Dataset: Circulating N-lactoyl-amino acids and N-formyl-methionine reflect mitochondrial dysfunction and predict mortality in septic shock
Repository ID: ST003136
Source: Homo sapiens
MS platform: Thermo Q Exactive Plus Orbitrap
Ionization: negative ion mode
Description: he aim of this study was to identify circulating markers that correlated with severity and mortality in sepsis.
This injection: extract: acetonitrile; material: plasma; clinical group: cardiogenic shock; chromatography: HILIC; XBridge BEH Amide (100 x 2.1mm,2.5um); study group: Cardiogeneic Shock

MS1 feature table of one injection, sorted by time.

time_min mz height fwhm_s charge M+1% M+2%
6.69 74.025 1.4e5 30 - - -
6.69 87.032 1.3e5 8 - - -
6.69 84.009 1.1e5 12 - - -
6.69 160.025 9.9e4 20 - - -
6.71 143.083 7.7e5 7 - - -
6.71 203.104 5.9e5 6 - - -
6.71 292.101 5.4e5 7 - - -
6.71 989.105 4.6e5 5 1 32 -
6.71 157.098 4.6e5 6 - - -
6.71 244.002 4.4e5 3 - - -
6.71 369.061 4.4e5 8 - - -
6.71 681.050 4.4e5 8 - - -
6.71 77.298 4.3e5 6 - - -
6.71 86.025 4.2e5 5 - - -
6.71 311.020 3.5e5 5 - - -
6.71 73.232 3.4e5 5 - - -
6.71 426.998 3.1e5 7 - - -
6.71 342.000 3.1e5 25 - - -
6.71 697.017 3.0e5 5 - - -
6.71 625.114 2.7e5 8 - - -
6.71 174.041 2.4e5 6 - - -
6.71 201.088 2.0e5 7 - - -
6.71 203.068 1.9e5 12 - - -
6.71 123.545 1.9e5 6 - - -
6.71 73.023 1.9e5 7 - - -
6.71 88.039 1.7e5 6 - - -
6.71 102.020 1.5e5 7 - - -
6.71 115.077 1.4e5 157 - - -
6.71 973.140 1.3e5 9 - - -
6.71 100.041 1.1e5 6 - - -
6.71 148.041 9.7e4 12 - - -
6.71 173.057 9.5e4 12 - - -
6.71 130.051 7.9e4 10 - - -
6.73 505.040 7.2e5 5 - - -
6.73 659.570 5.6e5 5 - - -
6.73 328.830 5.2e5 3 - - -
6.73 82.259 4.1e5 7 - - -
6.73 284.033 3.4e5 5 - - -
6.73 663.062 3.1e5 6 - - -
6.73 347.004 3.0e5 15 - - -
6.73 337.021 2.8e5 6 - - -
6.73 169.977 2.4e5 7 - - -
6.73 168.007 2.2e5 7 - - -
6.73 505.543 1.4e5 7 - - -
6.73 183.992 1.2e5 7 - - -
6.73 100.004 1.2e5 9 - - -
6.73 157.062 1.0e5 10 - - -
6.73 101.048 1.0e5 7 - - -
6.75 366.986 4.0e5 8 - - -
6.76 143.108 1.0e5 88 - - -
6.78 291.120 1.1e5 6 - - -
6.78 215.010 1.0e5 379 - - -
6.78 348.105 1.0e5 5 - - -
6.78 90.019 9.1e4 391 - - -
6.78 122.022 8.7e4 14 - - -
6.78 127.001 6.9e4 67 - - -
6.78 936.197 4.3e4 5 - - -
6.80 92.035 7.2e5 20 - - -
6.80 205.036 4.5e5 13 - - -
6.80 391.009 1.8e5 6 - - -
6.80 209.030 1.2e5 9 - - -
6.80 607.132 4.2e4 5 - - -
6.82 307.079 2.8e5 7 - - -
6.82 191.010 2.7e5 6 1 10 -
6.82 665.086 2.1e5 8 - - -
6.82 703.034 9.8e4 8 - - -
6.82 143.021 9.2e4 42 - - -
6.82 348.999 7.7e4 9 - - -
6.82 99.009 7.1e4 345 - - -
6.82 141.023 6.4e4 48 - - -
6.82 237.008 6.2e4 5 - - -
6.82 199.170 6.1e4 12 - - -
6.82 519.040 5.4e4 6 - - -
6.82 957.175 4.9e4 6 - - -
6.82 145.014 3.9e4 37 - - -
6.82 190.981 3.8e4 6 - - -
6.84 294.994 3.5e5 10 - - -
6.84 433.015 3.3e5 15 1 11 -
6.84 91.030 1.9e5 25 - - -
6.84 305.063 1.3e5 6 - - -
6.84 122.025 1.1e5 202 - - -
6.84 293.998 1.0e5 8 - - -
6.84 627.139 1.0e5 10 - - -
6.84 272.072 9.5e4 8 - - -
6.84 235.046 6.3e4 5 - - -
6.84 411.033 5.9e4 8 - - -
6.84 94.030 5.6e4 522 - - -
6.84 105.047 5.5e4 449 - - -
6.86 156.991 6.6e5 304 - - -
6.86 335.048 5.0e5 18 - - -
6.86 87.009 4.7e5 10 1 4 -
6.86 85.005 4.6e5 142 - - -
6.86 129.020 4.5e5 12 1 7 -
6.86 449.153 3.8e5 6 1 17 -
6.86 351.022 9.4e4 16 - - -
6.86 515.019 9.2e4 14 - - -
6.86 687.069 8.3e4 8 - - -
6.86 448.991 7.8e4 15 - - -
6.86 407.090 7.5e4 7 - - -
6.86 154.999 7.0e4 11 - - -
6.86 141.011 7.0e4 48 - - -
6.86 250.987 6.8e4 7 - - -
6.86 649.122 6.5e4 8 - - -
6.86 185.077 6.1e4 100 - - -
6.86 709.051 6.0e4 10 - - -
6.86 725.016 5.5e4 8 - - -
6.86 261.073 4.5e4 10 - - -
6.86 223.083 4.3e4 18 - - -
6.86 141.022 4.2e4 25 - - -
6.86 337.041 4.0e4 7 - - -
6.86 731.033 3.8e4 11 - - -
6.86 233.155 3.3e4 12 - - -
6.86 102.056 3.3e4 202 - - -
6.86 83.014 3.2e4 38 - - -
6.88 401.070 1.9e5 7 - - -
6.88 280.044 1.7e5 7 - - -
6.88 238.094 7.2e4 161 - - -
6.88 118.942 6.8e4 60 - - -
6.88 224.073 5.8e4 5 - - -
6.88 97.030 3.7e4 90 - - -
6.88 473.008 3.6e4 12 - - -
6.88 217.017 3.6e4 10 - - -
6.90 145.062 1.2e5 11 - - -
6.90 190.934 1.0e5 12 - - -
6.90 213.002 4.4e4 71 - - -
6.90 255.060 4.0e4 28 - - -
6.92 357.030 2.7e5 33 1 10 -
6.92 335.158 1.2e5 6 - - -
6.92 373.004 9.1e4 40 - - -
6.92 74.025 8.8e4 514 - - -
6.92 191.110 8.3e4 7 - - -
6.92 115.004 7.7e4 50 - - -
6.92 341.178 7.6e4 6 - - -
6.92 521.036 5.1e4 47 - - -
6.94 101.025 4.1e5 379 - - -
6.94 147.030 3.7e5 38 - - -
6.94 296.038 2.1e5 16 - - -
6.94 439.033 1.2e5 41 - - -
6.94 112.041 1.0e5 56 - - -
6.94 299.156 8.9e4 10 - - -
6.94 117.016 8.7e4 33 - - -
6.94 135.045 4.1e4 350 - - -
6.94 140.962 3.7e4 10 - - -
6.94 164.978 3.3e4 71 - - -
6.96 293.136 2.1e5 10 1 9 -
6.96 455.008 7.0e4 69 - - -
6.99 200.945 6.1e4 66 - - -
6.99 175.073 4.5e4 36 - - -
6.99 173.093 3.7e4 5 - - -
7.01 195.051 5.3e5 98 1 7 -
7.01 165.041 2.3e5 134 1 8 -
7.01 146.046 1.5e5 42 - - -
7.03 253.033 1.4e5 14 - - -
7.03 126.017 7.9e4 283 - - -
7.03 82.954 6.6e4 104 - - -
7.03 152.047 4.1e4 70 - - -
7.05 307.152 3.0e5 11 1 10 -
7.05 313.172 1.2e5 11 - - -
7.05 74.007 6.1e4 13 - - -
7.05 187.109 4.3e4 8 - - -
7.07 96.970 6.0e5 20 - - -
7.07 120.013 5.3e5 13 1 4 5
7.07 151.985 1.2e5 13 - - -
7.07 136.052 5.6e4 281 - - -
7.09 260.999 4.0e5 18 1 8 12
7.09 300.991 9.9e4 22 - - -
7.09 343.002 7.6e4 21 - - -
7.09 240.016 6.7e4 13 - - -
7.09 276.973 4.7e4 20 - - -
7.09 382.995 4.2e4 21 - - -
7.09 358.976 3.4e4 22 - - -
7.11 122.976 1.1e5 14 - - -
7.11 191.056 1.1e5 101 - - -
7.11 138.020 4.4e4 385 - - -
7.14 119.976 2.0e5 14 - - -
7.14 168.078 6.9e4 40 - - -
7.14 149.046 6.4e4 98 - - -
7.16 425.005 3.7e4 21 - - -
7.20 114.980 6.2e4 80 - - -
7.20 202.120 4.8e4 12 - - -
7.22 100.986 2.7e5 252 - - -
7.22 112.015 3.3e4 41 - - -
7.24 368.060 3.2e4 14 - - -
7.27 80.917 8.3e4 70 - - -
7.29 144.976 4.1e4 81 - - -
7.31 103.004 5.7e4 198 - - -
7.33 352.946 3.4e4 64 - - -
7.35 302.148 3.3e4 8 - - -
7.40 78.919 7.9e4 69 - - -
7.40 139.026 4.8e4 105 - - -
7.40 116.960 3.3e4 84 - - -
7.42 182.032 3.5e5 111 1 6 -
7.42 142.996 7.2e4 78 - - -
7.42 426.962 3.4e4 63 - - -
7.42 384.951 3.4e4 59 - - -
7.44 410.988 6.0e4 55 - - -
7.44 221.053 3.6e4 58 - - -
7.44 278.987 3.5e4 62 - - -
7.46 220.945 8.8e4 69 - - -
7.46 215.033 7.3e4 65 - - -
7.46 274.141 4.6e4 11 - - -
7.49 328.985 1.2e5 67 - - -
7.49 270.943 4.0e4 64 - - -
7.49 360.990 3.5e4 56 - - -
7.51 262.956 1.1e5 68 - - -
7.53 181.010 5.4e5 73 1 5 -
7.53 286.974 9.4e4 67 - - -
7.53 344.959 6.2e4 64 - - -
7.55 155.002 7.5e5 8 - - -
7.55 204.971 1.5e5 69 - - -
7.55 345.016 9.5e4 64 - - -
7.57 201.136 2.1e5 11 1 9 -
7.57 263.013 1.5e5 68 - - -
7.57 387.027 5.0e4 59 - - -
7.62 116.973 6.6e4 68 - - -
7.64 91.031 1.6e5 15 - - -
7.66 246.982 2.8e5 68 - - -
7.66 368.977 5.4e4 59 - - -
7.66 302.948 5.4e4 64 - - -
7.68 282.958 1.8e5 47 - - -
7.75 180.952 3.2e4 68 - - -
7.77 196.984 4.8e4 73 - - -
7.79 143.992 3.5e4 54 - - -
7.82 136.033 4.9e5 11 - - -
7.82 91.031 1.6e5 11 - - -
7.82 146.966 9.2e4 68 - - -
7.84 183.016 6.8e4 114 - - -
7.86 182.989 5.1e4 69 - - -
7.88 155.002 7.6e5 24 - - -
7.88 305.024 1.1e5 67 - - -
7.88 364.961 9.4e4 50 - - -
7.88 298.932 8.4e4 41 - - -
7.88 200.987 5.1e4 69 - - -
7.88 200.955 4.4e4 47 - - -
7.88 446.965 4.3e4 47 - - -
7.88 313.932 4.0e4 41 - - -
7.90 260.976 1.6e5 49 - - -
7.93 380.936 4.8e4 47 - - -
7.97 269.124 4.4e4 10 - - -
8.01 187.120 2.0e5 13 1 8 -
8.01 213.086 9.0e4 11 - - -
8.01 397.048 3.5e4 14 - - -
8.03 305.048 1.6e5 26 - - -
8.03 375.067 9.0e4 16 - - -
8.03 419.114 7.4e4 14 - - -
8.03 359.093 6.5e4 14 - - -
8.03 311.146 5.1e4 17 - - -
8.03 171.075 4.7e4 24 - - -
8.03 173.111 3.9e4 12 - - -
8.03 353.085 3.8e4 15 - - -
8.03 457.070 3.2e4 11 - - -
8.05 195.086 3.2e5 15 1 7 -
8.05 277.090 1.9e5 16 - - -
8.05 327.177 8.5e4 11 - - -
8.05 178.060 7.3e4 12 - - -
8.07 156.078 1.2e5 14 - - -
8.07 231.063 5.8e4 15 - - -
8.07 193.036 4.1e4 103 - - -
8.07 385.173 3.8e4 11 - - -
8.07 565.292 3.4e4 9 - - -
8.07 299.074 3.3e4 15 - - -
8.10 369.198 4.6e5 11 1 10 -
8.10 316.045 2.3e5 28 - - -
8.10 293.064 2.3e5 16 1 11 -
8.10 337.111 1.8e5 16 - - -
8.10 271.082 1.7e5 16 - - -
8.10 347.216 1.7e5 11 1 13 -
8.10 174.102 1.1e5 14 - - -
8.10 451.202 1.0e5 12 1 15 -
8.10 258.082 7.3e4 14 - - -
8.10 521.328 7.0e4 9 1 21 -
8.10 163.025 6.1e4 191 - - -
8.10 467.176 5.3e4 11 - - -
8.10 489.158 4.4e4 14 - - -
8.10 132.080 4.2e4 14 - - -
8.10 127.051 4.0e4 35 - - -
8.10 533.205 3.6e4 11 - - -
8.10 209.081 3.4e4 12 - - -
8.10 309.038 3.3e4 14 - - -
8.12 159.114 7.7e5 5 1 9 -
8.12 135.030 2.7e5 127 - - -
8.12 189.125 8.9e4 10 - - -
8.12 118.051 7.0e4 30 - - -
8.12 112.999 4.0e4 520 - - -
8.12 296.038 3.8e4 30 - - -
8.14 145.062 3.6e5 29 1 7 -
8.14 341.192 2.6e5 11 1 14 -
8.14 145.092 1.1e5 9 - - -
8.14 155.046 8.7e4 109 - - -
8.14 168.078 6.9e4 24 - - -
8.14 423.195 6.4e4 11 - - -
8.14 361.111 4.6e4 14 - - -
8.14 197.093 4.3e4 26 - - -
8.16 154.062 6.9e5 26 1 8 -
8.16 293.176 1.8e5 81 1 17 -
8.16 128.035 8.7e4 372 - - -
8.16 317.046 5.0e4 22 - - -
8.18 136.033 5.7e5 26 - - -
8.18 325.162 2.0e5 14 1 11 -
8.18 265.057 1.3e5 20 - - -
8.18 131.035 9.6e4 207 - - -
8.18 107.046 8.9e4 93 - - -
8.18 331.182 8.6e4 14 - - -
8.18 267.094 8.4e4 16 - - -
8.18 331.100 5.6e4 14 - - -
8.18 229.081 5.2e4 17 - - -
8.18 98.949 4.3e4 67 - - -
8.18 115.015 4.1e4 334 - - -
8.18 173.094 3.2e4 16 - - -
8.18 487.178 3.2e4 15 - - -
8.20 319.064 7.7e5 16 1 10 6
8.20 185.091 2.1e5 15 - - -
8.20 313.186 1.8e5 14 1 13 -
8.20 313.090 1.1e5 14 - - -
8.20 230.076 1.0e5 15 - - -
8.20 347.061 5.4e4 19 - - -
8.20 203.057 4.1e4 20 - - -
8.22 104.036 6.1e4 89 - - -
8.22 309.105 4.4e4 19 - - -
8.22 243.075 3.8e4 15 - - -
8.22 397.041 3.2e4 19 - - -
8.24 299.170 7.0e4 21 - - -
8.24 145.157 6.1e4 14 - - -
8.24 145.041 5.5e4 11 - - -
8.26 227.102 2.4e5 28 - - -
8.30 91.030 1.7e5 26 - - -
8.43 91.030 1.6e5 17 - - -
8.43 411.043 3.5e4 247 - - -
8.54 173.130 5.3e4 10 - - -
8.69 136.033 4.3e5 102 - - -
8.69 91.030 1.6e5 7 - - -
8.69 191.011 4.2e4 16 - - -
8.86 91.030 1.7e5 16 - - -
8.89 205.035 4.6e4 98 - - -
8.91 590.005 3.7e4 53 - - -
8.91 344.959 3.3e4 209 - - -
8.93 191.011 6.9e4 25 - - -
8.93 710.979 3.3e4 35 - - -
8.99 425.999 1.5e5 65 - - -
8.99 465.991 4.4e4 55 - - -
9.02 463.954 9.4e4 65 1 15 -
9.02 294.994 8.2e4 60 - - -
9.02 461.965 5.3e4 63 - - -
9.02 343.978 5.1e4 40 - - -
9.06 273.891 4.1e4 63 - - -
9.08 111.009 7.4e5 84 1 5 -
9.08 342.000 5.7e5 55 - - -
9.08 91.030 1.6e5 9 - - -
9.08 190.036 1.4e5 76 - - -
9.08 300.005 3.2e4 55 - - -
9.10 209.030 4.8e4 119 - - -
9.12 190.931 4.3e4 22 - - -
9.15 344.017 6.1e4 55 - - -
9.15 191.027 6.1e4 44 - - -
9.15 344.013 5.3e4 46 - - -
9.15 485.936 5.3e4 68 - - -
9.15 191.109 4.5e4 22 - - -
9.15 190.934 3.7e4 22 - - -
9.17 508.001 6.5e4 63 - - -
9.17 343.004 6.0e4 52 - - -
9.21 167.021 5.7e5 5 - - -
9.21 215.033 3.9e5 5 - - -
9.21 91.030 1.6e5 16 - - -
9.21 118.970 3.4e4 14 - - -
9.28 543.968 3.3e4 60 - - -
9.30 200.987 1.2e5 138 - - -
9.30 191.107 4.4e4 29 - - -
9.36 127.015 4.5e4 522 - - -
9.41 83.025 5.2e5 192 - - -
9.45 191.013 5.5e4 18 - - -
9.49 91.030 1.6e5 13 - - -
9.69 118.952 3.8e4 197 - - -
9.78 91.030 1.6e5 12 - - -
9.80 191.013 4.9e4 14 - - -
9.84 78.959 4.5e5 357 - - -
9.89 116.929 6.2e5 180 - - -
9.89 118.918 4.0e4 173 - - -
9.95 194.947 6.5e4 277 - - -
10.22 91.030 1.4e5 19 - - -
10.28 191.012 3.3e4 22 - - -
10.31 122.025 8.3e4 24 - - -
10.48 298.932 9.2e4 243 - - -
10.57 278.001 4.5e4 102 - - -
10.59 122.025 8.8e4 8 - - -
10.61 282.958 1.5e5 272 - - -
10.61 345.015 5.7e4 186 - - -
10.61 247.990 5.1e4 182 - - -
10.70 122.025 8.5e4 7 - - -
10.70 278.932 4.3e4 237 - - -
10.75 91.030 1.4e5 48 - - -
10.86 387.027 3.9e4 293 - - -
10.88 122.025 9.3e4 26 - - -
10.88 380.935 4.1e4 254 - - -
10.99 260.976 1.7e5 284 - - -
10.99 223.020 1.5e5 383 - - -
11.10 256.950 4.5e4 257 - - -
11.14 77.016 4.5e4 474 - - -
11.23 216.929 8.2e4 277 - - -
11.25 178.973 4.3e5 299 - - -
11.25 122.025 9.6e4 16 - - -
